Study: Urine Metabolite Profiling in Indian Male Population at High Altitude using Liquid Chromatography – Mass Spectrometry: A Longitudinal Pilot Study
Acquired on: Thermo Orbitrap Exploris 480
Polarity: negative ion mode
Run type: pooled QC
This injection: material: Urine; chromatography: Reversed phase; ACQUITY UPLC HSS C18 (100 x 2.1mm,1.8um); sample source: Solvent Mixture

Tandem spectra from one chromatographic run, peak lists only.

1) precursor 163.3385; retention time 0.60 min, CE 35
<pre>
68.039 ... 10%
69.086 ... 9%
93.034 ... 14%
101.025 ... 11%
118.992 ... 34%
119.050 ... 51%
120.045 ... 73%
125.873 ... 61%
127.870 ... 100%
136.040 ... 68%
154.100 ... 10%
</pre>

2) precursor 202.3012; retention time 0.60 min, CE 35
<pre>
156.999 ... 5%
164.836 ... 100%
165.836 ... 3%
166.833 ... 30%
</pre>

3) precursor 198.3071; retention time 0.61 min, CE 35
<pre>
160.842 ... 35%
162.838 ... 100%
</pre>

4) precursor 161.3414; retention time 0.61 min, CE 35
<pre>
57.034 ... 3%
59.014 ... 3%
72.996 ... 12%
73.029 ... 2%
85.029 ... 2%
88.991 ... 18%
99.045 ... 4%
104.986 ... 12%
116.986 ... 77%
125.873 ... 8%
130.983 ... 3%
131.984 ... 3%
132.981 ... 100%
</pre>

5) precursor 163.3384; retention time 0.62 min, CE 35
<pre>
59.014 ... 17%
119.050 ... 48%
119.907 ... 100%
120.045 ... 49%
125.873 ... 28%
127.870 ... 42%
136.040 ... 48%
</pre>

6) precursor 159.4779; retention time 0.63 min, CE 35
<pre>
44.998 ... 25%
70.999 ... 23%
72.000 ... 3%
86.993 ... 30%
87.994 ... 3%
102.988 ... 19%
114.988 ... 100%
115.989 ... 10%
130.983 ... 94%
131.984 ... 10%
</pre>

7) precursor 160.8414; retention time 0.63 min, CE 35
<pre>
44.998 ... 22%
59.014 ... 4%
72.996 ... 11%
88.991 ... 22%
99.045 ... 3%
104.986 ... 22%
116.986 ... 59%
130.983 ... 3%
132.981 ... 100%
160.842 ... 10%
</pre>

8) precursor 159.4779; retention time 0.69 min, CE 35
<pre>
44.998 ... 26%
70.999 ... 23%
72.000 ... 2%
86.993 ... 26%
87.994 ... 2%
97.066 ... 3%
102.988 ... 13%
114.988 ... 100%
115.989 ... 11%
130.983 ... 88%
131.984 ... 9%
</pre>

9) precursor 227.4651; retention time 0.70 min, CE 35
<pre>
60.007 ... 4%
68.947 ... 3%
72.086 ... 3%
76.024 ... 3%
96.960 ... 4%
114.988 ... 37%
115.990 ... 4%
124.831 ... 3%
130.983 ... 36%
152.917 ... 26%
158.978 ... 32%
159.980 ... 4%
164.927 ... 6%
166.908 ... 4%
180.912 ... 100%
</pre>

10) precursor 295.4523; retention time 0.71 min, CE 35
<pre>
78.959 ... 36%
96.960 ... 50%
98.956 ... 5%
106.956 ... 5%
113.024 ... 5%
118.942 ... 100%
120.938 ... 20%
120.946 ... 6%
130.983 ... 14%
134.915 ... 21%
136.913 ... 10%
136.940 ... 8%
136.952 ... 8%
143.094 ... 4%
154.062 ... 35%
156.915 ... 7%
158.900 ... 6%
158.978 ... 34%
161.000 ... 5%
164.935 ... 12%
164.944 ... 37%
180.912 ... 9%
180.922 ... 24%
208.894 ... 5%
238.901 ... 20%
252.976 ... 4%
266.896 ... 40%
</pre>

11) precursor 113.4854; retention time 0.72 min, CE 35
<pre>
68.996 ... 100%
</pre>

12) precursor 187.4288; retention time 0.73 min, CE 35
<pre>
75.880 ... 8%
118.942 ... 96%
125.097 ... 31%
158.934 ... 100%
162.059 ... 7%
</pre>

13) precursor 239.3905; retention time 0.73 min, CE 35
<pre>
74.007 ... 2%
78.959 ... 100%
96.922 ... 3%
96.960 ... 96%
120.012 ... 4%
124.007 ... 3%
220.889 ... 8%
</pre>

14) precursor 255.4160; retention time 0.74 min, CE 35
<pre>
78.959 ... 90%
94.925 ... 10%
96.922 ... 14%
96.960 ... 70%
96.969 ... 17%
103.989 ... 2%
112.985 ... 5%
135.029 ... 6%
145.062 ... 4%
145.810 ... 2%
170.884 ... 2%
178.897 ... 12%
186.929 ... 100%
186.938 ... 15%
195.051 ... 5%
218.868 ... 4%
236.879 ... 4%
</pre>

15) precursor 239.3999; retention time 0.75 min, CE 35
<pre>
74.007 ... 5%
78.959 ... 100%
94.925 ... 8%
96.922 ... 23%
96.960 ... 65%
96.969 ... 11%
102.956 ... 4%
120.012 ... 13%
124.007 ... 8%
154.906 ... 3%
154.927 ... 3%
168.077 ... 3%
170.883 ... 5%
178.897 ... 17%
178.906 ... 3%
180.922 ... 2%
220.889 ... 4%
</pre>

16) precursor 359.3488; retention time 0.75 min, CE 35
<pre>
76.007 ... 2%
76.059 ... 3%
78.959 ... 43%
87.052 ... 2%
92.928 ... 8%
94.925 ... 7%
96.922 ... 6%
96.960 ... 100%
102.956 ... 3%
124.007 ... 5%
154.928 ... 5%
180.907 ... 17%
198.908 ... 6%
220.079 ... 2%
222.893 ... 12%
238.852 ... 3%
238.877 ... 9%
238.900 ... 36%
256.898 ... 5%
260.871 ... 16%
260.883 ... 21%
262.877 ... 4%
294.832 ... 11%
312.830 ... 8%
314.693 ... 2%
322.837 ... 62%
340.845 ... 12%
</pre>

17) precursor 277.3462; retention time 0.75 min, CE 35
<pre>
78.959 ... 23%
89.024 ... 6%
92.928 ... 32%
96.921 ... 5%
96.960 ... 63%
96.969 ... 35%
98.955 ... 8%
98.964 ... 3%
101.024 ... 3%
102.956 ... 7%
118.942 ... 18%
131.034 ... 2%
138.914 ... 22%
140.917 ... 5%
149.044 ... 3%
150.886 ... 4%
154.927 ... 3%
156.915 ... 58%
156.924 ... 100%
187.108 ... 3%
192.873 ... 4%
198.906 ... 3%
198.916 ... 6%
216.908 ... 2%
238.900 ... 12%
241.091 ... 4%
258.859 ... 2%
258.873 ... 3%
</pre>

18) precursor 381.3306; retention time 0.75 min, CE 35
<pre>
92.928 ... 14%
94.925 ... 19%
96.922 ... 5%
96.960 ... 9%
96.969 ... 3%
99.983 ... 3%
108.902 ... 4%
110.899 ... 2%
124.007 ... 5%
165.040 ... 3%
176.900 ... 7%
222.903 ... 4%
236.856 ... 11%
238.852 ... 7%
238.877 ... 6%
238.888 ... 8%
239.878 ... 3%
256.898 ... 9%
257.900 ... 3%
260.873 ... 100%
260.885 ... 17%
262.867 ... 4%
276.857 ... 3%
296.846 ... 11%
298.853 ... 5%
312.822 ... 5%
316.814 ... 5%
320.837 ... 9%
362.824 ... 23%
</pre>

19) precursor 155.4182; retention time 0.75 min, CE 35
<pre>
78.959 ... 22%
94.925 ... 3%
96.960 ... 95%
96.969 ... 100%
136.917 ... 19%
</pre>

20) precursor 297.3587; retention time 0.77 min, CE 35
<pre>
78.959 ... 100%
92.928 ... 33%
94.925 ... 54%
96.922 ... 16%
96.960 ... 21%
96.969 ... 12%
102.956 ... 6%
119.947 ... 7%
124.007 ... 2%
136.917 ... 11%
154.906 ... 3%
154.915 ... 6%
154.927 ... 10%
164.943 ... 2%
176.900 ... 27%
178.050 ... 4%
178.897 ... 13%
178.906 ... 2%
212.874 ... 3%
222.904 ... 2%
236.853 ... 9%
238.850 ... 4%
238.900 ... 35%
239.114 ... 4%
256.898 ... 6%
260.883 ... 66%
278.849 ... 3%
278.858 ... 4%
</pre>

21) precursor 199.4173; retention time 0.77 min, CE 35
<pre>
78.959 ... 100%
80.965 ... 2%
96.960 ... 5%
124.007 ... 4%
124.991 ... 7%
136.007 ... 2%
137.097 ... 3%
154.898 ... 2%
155.107 ... 6%
158.118 ... 2%
</pre>

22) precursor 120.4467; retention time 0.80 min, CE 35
<pre>
61.988 ... 100%
77.006 ... 3%
</pre>

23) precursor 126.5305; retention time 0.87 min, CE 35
<pre>
55.030 ... 7%
82.030 ... 100%
83.033 ... 5%
98.036 ... 4%
</pre>

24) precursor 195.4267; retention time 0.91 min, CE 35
<pre>
80.965 ... 2%
96.960 ... 100%
115.003 ... 7%
124.007 ... 3%
152.002 ... 3%
</pre>

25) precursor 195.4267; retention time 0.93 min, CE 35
<pre>
59.014 ... 2%
80.965 ... 3%
96.960 ... 100%
115.003 ... 7%
124.007 ... 5%
152.002 ... 6%
</pre>

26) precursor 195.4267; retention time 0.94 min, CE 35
<pre>
96.960 ... 100%
115.003 ... 5%
124.007 ... 8%
152.002 ... 7%
</pre>

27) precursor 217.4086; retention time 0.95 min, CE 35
<pre>
96.960 ... 100%
119.035 ... 6%
</pre>

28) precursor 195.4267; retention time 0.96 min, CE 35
<pre>
59.014 ... 2%
96.960 ... 100%
124.007 ... 5%
152.002 ... 4%
</pre>

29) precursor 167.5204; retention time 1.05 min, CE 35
<pre>
41.998 ... 9%
69.009 ... 4%
96.020 ... 8%
123.031 ... 3%
124.015 ... 100%
125.018 ... 2%
</pre>

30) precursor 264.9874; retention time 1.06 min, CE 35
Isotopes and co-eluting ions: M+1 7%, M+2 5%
<pre>
96.960 ... 100%
</pre>
